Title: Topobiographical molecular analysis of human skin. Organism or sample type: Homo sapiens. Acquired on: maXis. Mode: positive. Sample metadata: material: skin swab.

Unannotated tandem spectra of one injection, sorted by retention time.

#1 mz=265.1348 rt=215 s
(205.0852 100)
(173.0597 75)
(190.0624 44)
(217.0860 38)
(115.0538 27)
(145.0648 25)
(203.0700 22)
(128.0607 14)
(235.0950 13)
(174.0630 13)
(206.0910 13)
(117.0694 11)
(159.0765 10)
(219.0983 10)
(247.0947 9)
(102.0460 9)
(155.0604 8)
(223.0922 8)
(116.0580 7)
(148.0483 7)
(130.0398 6)
(218.0951 6)
(105.0657 6)
(127.0574 5)
(175.0724 5)
(167.0711 5)
(104.0618 5)
(157.0263 5)
(129.0693 5)
(157.0628 5)
(189.0978 5)
(147.0438 4)
(241.0573 4)
(185.0399 4)
(156.0554 3)
(163.8946 3)

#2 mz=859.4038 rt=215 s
(441.1526 100)
(442.1525 24)
(375.1870 13)
(107.0511 13)
(459.1674 12)
(443.1597 12)
(129.0681 9)
(693.9244 9)
(105.0712 9)
(195.1299 9)
(227.0311 9)
(391.0008 9)
(516.2844 9)
(307.1682 8)
(167.0711 8)
(279.0638 8)
(451.2690 8)
(564.3304 8)
(652.2419 8)
(95.0868 8)
(115.0874 8)
(143.1164 8)
(265.1048 8)
(440.1488 8)
(507.2711 8)
(192.1116 7)
(377.2269 7)
(445.1658 7)
(469.2767 7)
(506.3043 7)
(113.0617 7)
(127.0746 7)
(179.0721 7)
(181.0972 7)
(200.1216 7)
(231.1446 7)

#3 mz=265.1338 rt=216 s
(205.0877 100)
(173.0607 45)
(190.0639 32)
(217.0872 24)
(203.0696 24)
(206.0843 21)
(103.0533 17)
(115.0538 16)
(155.0646 14)
(127.0505 13)
(247.1383 13)
(129.0685 12)
(144.0581 12)
(145.0646 11)
(201.0782 10)
(147.1113 9)
(208.0829 9)
(117.0710 9)
(151.0731 9)
(178.0998 9)
(193.0802 9)
(257.1371 9)
(263.2108 9)
(147.0125 8)
(223.0973 8)
(263.1290 8)
(123.0431 8)
(151.0535 8)
(165.1009 8)
(167.0661 8)
(191.1870 8)
(193.1134 8)
(247.0818 8)
(179.0031 8)
(204.0773 8)
(210.1155 8)

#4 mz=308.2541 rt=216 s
(136.0740 100)
(94.0650 95)
(273.1848 72)
(192.1409 63)
(95.0762 53)
(147.0583 53)
(137.0831 51)
(259.0791 51)
(139.0407 47)
(122.0579 46)
(233.1653 46)
(95.0897 44)
(107.0882 44)
(111.0812 44)
(257.1403 44)
(296.1295 44)
(129.0704 42)
(165.0677 42)
(193.1554 42)
(195.1355 42)
(206.1144 42)
(119.0518 40)
(135.0679 40)
(179.1281 40)
(184.0685 40)
(187.1210 40)
(215.1454 40)
(109.0974 37)
(163.1016 37)
(209.1224 37)
(225.1538 37)
(233.2230 37)
(247.1425 37)
(251.1599 37)
(281.1170 37)
(306.1310 37)

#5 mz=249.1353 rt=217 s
(215.1453 100)
(107.0491 90)
(247.1362 78)
(207.0736 70)
(177.0559 65)
(234.0009 65)
(209.1310 62)
(127.0545 60)
(147.0920 60)
(200.1104 60)
(108.0553 57)
(155.1123 57)
(172.9896 57)
(105.0651 55)
(186.9008 55)
(159.9708 52)
(170.1277 52)
(192.0897 52)
(213.1320 52)
(91.0582 50)
(170.0525 50)
(193.0581 50)
(206.1230 50)
(163.0711 48)
(185.0814 48)
(247.0644 48)

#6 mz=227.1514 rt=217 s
(163.1126 100)
(209.1156 62)
(135.1157 58)
(181.1218 55)
(149.0573 50)
(210.1219 45)
(105.0342 42)
(127.0708 22)
(161.0993 19)
(164.1095 18)
(145.1015 18)
(123.0769 17)
(95.0832 17)
(133.0993 17)
(136.1197 16)
(209.9685 14)
(121.1008 13)
(207.1414 13)
(135.0822 13)
(93.0696 12)
(108.0594 12)
(113.0976 12)
(179.0616 12)
(128.0560 11)
(131.0817 11)
(153.0910 11)
(166.1243 11)
(209.0764 11)
(124.1246 11)
(154.1308 11)
(98.0338 10)
(107.0502 10)
(122.1049 10)
(127.0321 10)
(165.1198 10)
(180.1407 10)

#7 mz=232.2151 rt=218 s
(106.0868 100)
(171.1368 71)
(217.1065 22)
(172.1500 16)
(214.1791 15)
(105.0319 13)
(208.1058 12)
(160.9890 11)
(174.0791 10)
(107.0885 9)
(193.1299 9)
(213.1117 9)
(108.0883 9)
(200.0457 9)
(207.0659 8)
(88.0740 8)
(141.0948 8)
(155.0701 8)
(197.0067 8)
(103.0673 7)
(116.9871 7)
(128.9484 7)
(173.0785 7)
(205.0898 7)
(215.0674 7)
(220.1048 7)
(127.1097 7)
(179.0057 7)
(183.0475 7)
(194.1259 7)
(99.0482 7)
(187.0638 7)

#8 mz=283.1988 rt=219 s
(107.0496 100)
(189.1259 36)
(133.0654 22)
(281.1750 11)
(108.0517 9)
(281.1387 9)
(105.0692 8)
(127.1128 8)
(203.0375 8)
(145.1022 8)
(253.1008 8)
(224.0513 7)
(228.1169 7)
(249.1520 7)
(263.0721 7)
(117.0387 7)
(165.0906 7)
(138.0882 6)
(179.1121 6)
(217.0743 6)
(271.0908 6)
(281.0435 6)
(107.0882 6)
(153.0884 6)
(199.0599 6)
(219.2002 6)
(223.0287 6)
(247.2425 6)
(119.0888 6)
(146.0714 6)
(147.0800 6)
(207.1375 6)
(225.1060 6)
(231.1356 6)
(247.1299 6)
(249.1845 6)

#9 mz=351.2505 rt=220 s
(349.1967 100)
(349.1651 33)
(139.0775 24)
(151.0967 23)
(268.1333 22)
(335.2291 21)
(334.2070 20)
(345.7320 19)
(231.0662 18)
(258.1200 18)
(233.1574 17)
(265.1383 17)
(239.0307 16)
(264.1245 16)
(265.1109 16)
(91.0544 16)
(170.9976 16)
(237.0797 16)
(172.0704 15)
(204.1383 15)
(264.0857 15)
(278.1514 15)
(332.1892 15)
(217.0861 14)
(223.0259 14)
(305.1508 14)
(105.0346 14)
(171.9896 14)
(203.1141 14)
(210.0780 14)
(235.1306 14)
(251.0961 14)
(270.0934 14)
(279.2002 14)
(281.1570 14)
(316.1713 14)

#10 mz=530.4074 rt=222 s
(129.0897 100)
(513.3265 76)
(489.3347 66)
(173.1211 59)
(177.1158 57)
(474.2832 56)
(233.0744 54)
(365.1348 53)
(103.0747 51)
(147.0986 50)
(514.3321 49)
(217.1682 44)
(272.1002 43)
(129.0298 40)
(188.1205 40)
(261.1763 37)
(335.1184 36)
(232.1010 34)
(344.1886 34)
(365.0819 34)
(367.0638 34)
(383.1881 34)
(412.1432 34)
(445.1747 34)
(455.2738 34)
(102.9928 33)
(133.0870 33)
(291.1555 33)
(296.1981 33)
(436.2180 33)
(480.5116 33)
(117.0969 31)
(123.0794 31)
(153.0590 31)
(205.1423 31)
(219.0765 31)

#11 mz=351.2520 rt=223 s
(349.1979 100)
(160.0362 31)
(207.1033 30)
(266.0960 28)
(331.2049 27)
(117.0724 26)
(157.0124 24)
(195.1091 24)
(200.9805 24)
(192.1063 23)
(118.9804 22)
(134.1082 22)
(146.9715 22)
(226.0378 22)
(269.1403 22)
(292.1538 22)
(135.1140 21)
(170.0578 21)
(172.1018 21)
(235.1703 21)
(252.1499 21)
(263.0851 21)
(121.0649 20)
(139.0736 20)
(179.0005 20)
(221.1090 20)
(264.7453 20)
(335.1842 20)
(105.0322 19)
(116.9979 19)
(149.0954 19)
(156.9924 19)
(217.0832 19)
(267.1543 19)
(314.2123 19)
(333.0232 19)

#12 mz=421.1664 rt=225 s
(222.0553 100)
(223.0582 11)
(223.0938 10)
(240.0667 8)
(224.0523 7)
(419.2364 6)
(201.0734 6)
(328.0853 6)
(419.2047 5)
(200.0756 5)
(229.1269 5)
(401.1577 5)
(246.1807 4)
(106.0660 4)
(164.0754 4)
(243.1083 4)
(319.0730 4)
(102.0445 4)
(130.0412 4)
(198.0961 4)
(385.1885 4)
(121.0276 4)
(121.0757 4)
(155.0181 4)
(324.2075 4)
(351.1762 4)
(133.0305 4)
(229.0798 4)
(263.1333 4)
(311.1254 4)
(272.1393 4)
(339.0840 4)
(402.1977 4)
(167.0480 3)
(221.1147 3)
(225.1234 3)

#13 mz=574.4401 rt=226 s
(365.1346 100)
(147.0971 41)
(299.1512 40)
(129.0907 38)
(564.3164 34)
(368.2719 31)
(557.3512 31)
(473.3297 29)
(366.1479 28)
(418.7481 28)
(204.0984 27)
(320.1642 27)
(107.0552 26)
(134.0598 26)
(185.0326 26)
(233.0772 26)
(133.1039 25)
(153.0663 25)
(173.1155 25)
(354.1631 25)
(393.1503 25)
(425.2707 25)
(552.1969 25)
(571.1712 25)
(161.0311 24)
(235.1335 24)
(277.0647 24)
(312.1187 24)
(333.2044 24)
(376.1080 24)
(475.1699 24)
(491.2504 24)
(181.0624 23)
(237.0796 23)
(269.0813 23)
(373.1142 23)

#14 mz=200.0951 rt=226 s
(155.0159 100)
(91.0541 58)
(156.0201 14)
(92.0594 6)
(176.0626 6)
(176.9716 6)
(106.0660 4)
(126.0436 4)
(168.0440 4)
(177.0348 4)
(167.0147 4)
(105.0368 4)
(135.9457 4)
(159.1245 4)
(112.9581 4)
(158.0079 4)
(182.0725 4)
(153.9556 4)
(187.1019 4)
(167.1046 3)
(172.1747 3)
(198.1521 3)
(142.1122 3)
(146.0690 3)
(157.0150 3)
(110.0672 3)
(176.0442 3)
(177.9566 3)

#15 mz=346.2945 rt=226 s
(311.2225 100)
(211.1689 56)
(293.2105 38)
(193.1588 37)
(164.0801 36)
(312.2264 26)
(275.2021 26)
(163.0766 17)
(107.0854 15)
(294.2143 15)
(105.0331 14)
(147.1137 14)
(149.0953 13)
(155.1078 13)
(305.0813 12)
(91.0544 11)
(327.1760 11)
(237.0674 10)
(321.0899 10)
(175.1445 10)
(252.2192 9)
(145.1070 8)
(284.8527 8)
(93.0841 8)
(135.1203 8)
(149.0613 8)
(151.1171 8)
(212.1705 8)
(283.0336 8)
(291.1588 8)
(193.1217 7)
(247.0112 7)
(97.0658 7)
(169.0894 7)
(183.1417 7)
(191.1485 7)

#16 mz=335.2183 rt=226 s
(105.0349 100)
(149.0584 72)
(272.1589 56)
(150.0615 50)
(298.1480 50)
(257.1976 44)
(219.0914 40)
(121.0386 37)
(121.0867 37)
(191.1457 37)
(262.1893 37)
(322.1061 37)
(333.1577 37)
(112.0829 35)
(139.0876 35)
(292.1162 35)
(313.0327 35)
(111.0833 34)
(142.0790 34)
(147.0944 34)
(166.0961 34)
(167.0712 34)
(195.0522 34)
(277.1376 34)
(281.0869 34)
(325.0709 34)
(120.0827 32)
(155.0875 32)
(221.0350 32)
(295.0390 32)
(193.0744 31)
(193.1239 31)
(222.0797 31)
(276.0564 31)
(290.1710 31)
(321.1612 31)

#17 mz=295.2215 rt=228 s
(209.1172 100)
(155.1084 20)
(181.1219 19)
(293.1689 19)
(121.1020 14)
(277.1759 14)
(210.1221 12)
(207.1441 9)
(145.1070 9)
(127.1081 8)
(239.2428 8)
(257.2478 8)
(270.0673 8)
(192.1122 8)
(252.2255 8)
(101.0588 8)
(141.0854 8)
(179.1065 8)
(183.0987 8)
(216.0328 8)
(222.1202 8)
(169.0817 7)
(180.1087 7)
(112.0787 7)
(133.1016 7)
(165.1290 7)
(191.1076 7)
(229.1661 7)
(153.0911 7)
(161.0161 7)
(163.1145 7)
(169.1179 7)
(175.0705 7)
(183.1317 7)
(189.1253 7)
(190.0670 7)

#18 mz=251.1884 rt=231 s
(249.1447 100)
(105.0316 45)
(233.1522 37)
(155.1073 36)
(215.0229 36)
(234.1560 34)
(107.0882 33)
(125.0967 33)
(151.0096 33)
(161.0816 32)
(95.0878 30)
(212.0942 30)
(150.9827 29)
(235.0544 28)
(235.1611 28)
(190.0643 26)
(231.0601 26)
(235.0818 26)
(106.0353 25)
(125.0612 25)
(189.0651 25)
(201.0565 25)

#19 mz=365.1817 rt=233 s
(323.0844 100)
(363.2123 67)
(341.0894 56)
(267.2970 54)
(245.1118 51)
(175.1089 46)
(356.1676 46)
(158.0853 44)
(232.1432 44)
(258.1063 44)
(303.0876 44)
(153.0958 42)
(243.1006 42)
(248.1498 42)
(123.0416 40)
(190.0011 40)
(250.1174 40)
(268.2014 40)
(93.0726 39)
(132.0691 39)
(165.1289 39)
(223.0910 39)
(194.1175 37)
(322.1166 37)
(363.1879 37)
(99.0462 35)
(101.0608 35)
(163.0735 35)
(167.0660 35)
(169.0842 35)
(201.1635 35)
(235.1579 35)
(246.0746 35)
(292.1942 35)
(345.1257 35)
(139.1086 33)

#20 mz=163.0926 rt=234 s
(105.0332 100)
(106.0364 13)
(118.0460 3)
(145.0639 3)

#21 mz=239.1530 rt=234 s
(163.0758 100)
(105.0335 58)
(164.0790 13)
(106.0359 4)

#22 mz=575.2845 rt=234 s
(337.1045 100)
(338.1071 37)
(261.1106 23)
(365.1349 11)
(335.1781 7)
(381.2264 6)
(345.1368 6)
(371.0854 6)
(149.1341 6)
(340.1868 6)
(106.0742 5)
(119.0888 5)
(137.0598 5)
(245.1181 5)
(267.1086 5)
(366.1422 5)
(105.0712 5)
(199.9838 5)
(285.1782 5)
(516.1535 5)
(149.1050 5)
(257.0668 5)
(526.1932 5)
(501.2751 5)
(199.1216 4)
(260.1329 4)
(293.2318 4)
(297.9420 4)
(133.1062 4)
(175.0668 4)
(185.1165 4)
(219.0736 4)
(227.1240 4)
(335.0869 4)
(337.1606 4)
(354.1668 4)

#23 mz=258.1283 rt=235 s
(163.0751 100)
(239.1270 51)
(105.0335 38)
(164.0783 22)
(240.1302 19)
(217.0833 14)
(239.1611 13)
(225.1567 12)
(165.0797 12)
(125.1011 9)
(136.9876 8)
(248.1185 8)
(236.0886 7)
(249.1217 7)
(105.0121 7)
(189.0678 7)
(121.1064 7)
(156.0993 7)
(197.1095 7)
(247.0861 7)
(223.1326 6)
(164.0245 6)
(175.9755 6)
(97.0187 6)
(170.9871 6)
(201.1326 6)
(221.1857 6)
(99.1116 5)
(179.0020 5)
(199.0963 5)
(206.0801 5)
(219.0325 5)
(241.1808 5)
(106.0334 5)

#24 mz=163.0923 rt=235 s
(105.0330 100)
(106.0359 17)
(147.0398 9)
(149.0710 7)
(97.1049 7)
(137.0551 7)
(107.0393 6)
(117.0731 6)
(128.9597 6)
(131.0496 6)
(143.0808 5)
(123.0085 5)
(128.0469 5)
(132.0531 5)
(139.9772 5)
(145.1070 5)

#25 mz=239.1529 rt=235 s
(163.0747 100)
(105.0329 35)
(164.0779 15)
(213.1146 8)
(137.0598 6)
(134.0782 6)
(138.0344 6)
(153.0909 6)
(162.9543 6)
(186.0347 6)
(151.0730 5)
(221.1562 5)
(173.1308 5)
(220.1225 5)
(237.1163 5)
(106.0416 4)
(231.1024 4)

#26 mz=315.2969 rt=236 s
(212.2011 100)
(149.0600 74)
(213.2034 25)
(105.0326 11)
(150.0623 7)
(106.0333 4)
(155.1098 4)
(155.1420 3)

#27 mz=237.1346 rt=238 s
(163.0757 100)
(105.0338 61)
(164.0803 8)
(219.1444 7)
(205.0939 4)
(212.0566 4)
(123.0446 3)
(155.0999 3)
(179.0403 3)
(99.0344 3)
(149.0589 3)
(192.1311 3)
(213.0856 3)
(223.0941 3)
(231.1236 3)
(185.0598 3)
(218.1918 3)

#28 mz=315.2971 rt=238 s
(149.0602 100)
(105.0339 35)
(212.2005 23)
(150.0632 13)
(313.1671 8)
(294.2098 6)
(121.8580 6)
(237.1532 5)
(255.1628 5)
(217.0978 5)
(259.2051 5)
(277.1832 5)
(209.1037 5)
(309.1858 5)
(151.0682 5)
(261.1859 5)
(261.2180 5)
(300.2218 5)
(109.0662 5)
(219.0885 5)
(145.1166 4)
(222.1508 4)
(278.1680 4)
(106.0374 4)
(213.2163 4)
(225.0524 4)
(226.1872 4)
(239.1290 4)
(245.1120 4)
(275.0762 4)
(287.1560 4)
(176.0891 4)
(216.0416 4)
(225.0793 4)
(281.1746 4)
(283.1006 4)

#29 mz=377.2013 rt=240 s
(258.1010 100)
(105.0332 13)
(259.1050 9)
(179.0002 6)
(260.0986 5)
(295.0837 5)
(313.0944 5)
(197.0113 4)
(375.2187 4)
(277.0715 4)
(375.1844 4)
(279.1116 3)
(249.1043 3)
(296.0867 3)

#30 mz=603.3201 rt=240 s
(365.1362 100)
(366.1381 30)
(261.1091 17)
(367.1413 7)
(363.1768 4)
(387.1464 3)
(601.3044 3)

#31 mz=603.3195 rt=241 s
(365.1361 100)
(261.1095 26)
(366.1403 18)
(601.2557 11)
(262.1122 7)
(373.1257 5)
(368.1537 4)
(601.3540 4)
(135.0838 4)
(530.6447 4)
(357.6889 3)
(412.2357 3)
(440.5301 3)
(517.1477 3)
(119.0866 3)
(149.0977 3)
(95.0509 3)
(110.8842 3)
(111.0455 3)
(241.0512 3)
(269.1531 3)
(315.1855 3)
(109.0599 3)
(143.1093 3)
(191.1115 3)
(263.1268 3)
(277.1673 3)
(310.0917 3)
(350.1077 3)
(381.1799 3)
(473.1351 3)
(505.1955 3)
(559.8055 3)
(570.3352 3)
(585.3849 3)
(586.3715 3)

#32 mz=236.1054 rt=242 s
(163.0754 100)
(105.0337 32)
(155.0714 11)
(117.0904 8)
(100.9880 5)
(145.0164 4)
(163.0292 4)
(141.0208 4)
(214.0825 3)
(120.9955 3)
(173.0830 3)
(123.0452 3)

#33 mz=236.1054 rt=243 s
(163.0752 100)
(105.0336 33)
(117.0906 13)
(155.0720 4)

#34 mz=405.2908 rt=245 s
(387.2363 100)
(245.1380 62)
(217.1441 45)
(171.1033 25)
(189.1138 25)
(388.2440 25)
(227.1284 22)
(295.1834 17)
(228.1306 17)
(369.2234 17)
(218.1476 14)
(370.2231 14)
(258.0942 13)
(125.0995 13)
(246.1390 12)
(97.1024 12)
(310.1057 9)
(139.0547 9)
(105.0314 8)
(201.0818 8)
(286.1224 8)
(99.0799 8)
(135.0861 8)
(151.0754 8)
(288.1033 8)
(334.1522 8)
(194.0898 8)
(200.9155 8)
(211.0992 8)
(385.2547 8)
(107.0861 7)
(160.0562 7)
(157.1169 7)
(202.0782 7)
(244.7758 7)
(245.1773 7)

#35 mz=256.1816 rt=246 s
(163.0750 100)
(164.0798 20)
(105.0341 19)
(117.0907 8)
(239.1206 6)
(223.1385 6)
(165.0835 5)
(181.0731 4)
(212.1991 4)
(112.9898 4)
(116.1113 4)
(145.0723 4)
(206.0835 4)
(217.0817 4)
(240.1318 4)
(179.0021 3)
(193.1547 3)
(201.1595 3)
(162.0444 3)
(170.1510 3)
(215.0169 3)
(219.2009 3)

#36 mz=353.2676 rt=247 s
(351.2121 100)
(289.1127 79)
(335.2230 33)
(145.1022 31)
(300.1011 31)
(181.0774 30)
(322.1258 29)
(242.1328 28)
(245.0932 28)
(186.0455 27)
(193.1769 27)
(298.1514 27)
(118.9825 26)
(111.0413 24)
(163.1041 24)
(173.0671 24)
(231.1417 24)
(248.1029 24)
(251.0806 24)
(277.1743 24)
(321.2039 24)
(133.1049 23)
(147.0799 23)
(150.0630 23)
(163.0711 23)
(196.0865 23)
(225.1687 23)
(266.1639 23)
(273.1788 23)
(285.0809 23)
(319.1867 23)
(121.0670 22)
(123.1100 22)
(139.0360 22)
(170.0577 22)
(187.0285 22)

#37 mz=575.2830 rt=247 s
(337.1043 100)
(261.1096 62)
(338.1093 34)
(262.1151 12)
(207.1375 9)
(365.1342 9)
(337.1975 7)
(521.2839 7)
(264.1341 6)
(259.0993 6)
(321.1184 6)
(263.1720 6)
(321.1718 6)
(227.0401 5)
(275.1091 5)
(398.2363 5)
(162.1533 5)
(260.2324 5)
(408.2170 5)
(435.2631 5)
(471.2731 5)
(523.3455 5)
(191.1127 5)
(359.1343 5)
(519.3293 5)
(109.0620 4)
(163.0711 4)
(233.0758 4)
(279.1935 4)
(319.1690 4)
(362.0603 4)
(379.2145 4)
(388.2303 4)
(106.0415 4)
(163.0254 4)
(167.1431 4)

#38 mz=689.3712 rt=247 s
(365.1359 100)
(355.2377 88)
(131.0854 84)
(351.2157 82)
(455.1940 80)
(375.2167 78)
(608.3930 78)
(686.3547 68)
(361.1544 64)
(670.5308 64)
(374.2440 62)
(586.0921 62)
(591.6791 62)
(451.2268 60)
(681.1004 60)
(687.2108 60)
(155.0725 56)
(343.2445 56)
(558.5924 56)
(197.1318 54)
(348.1907 54)
(426.1320 54)
(493.3184 54)
(537.0712 54)
(552.3884 54)
(583.2462 54)
(652.3079 54)
(191.1126 52)
(233.0953 52)
(338.2167 52)
(377.2385 52)
(446.1479 52)
(561.2532 52)
(596.0833 52)
(159.0817 50)
(270.1514 50)

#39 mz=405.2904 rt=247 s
(387.2388 100)
(245.1377 37)
(217.1430 29)
(388.2382 26)
(369.2259 24)
(227.1269 22)
(125.0942 10)
(371.2302 7)
(189.1111 7)
(246.1390 7)
(218.1442 7)
(389.2433 6)
(143.1060 4)
(171.1018 4)
(390.2238 4)
(97.1021 3)
(109.1035 3)
(199.1314 3)

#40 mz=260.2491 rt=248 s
(199.1702 100)
(106.0849 22)
(200.1722 21)
(212.8447 16)
(182.0643 14)
(204.0558 13)
(145.0686 12)
(143.1093 11)
(151.1048 11)
(196.0530 11)
(111.0790 10)
(139.0699 10)
(139.1110 10)
(201.1128 10)
(189.1662 10)
(229.1238 10)
(134.0805 9)
(201.1748 9)
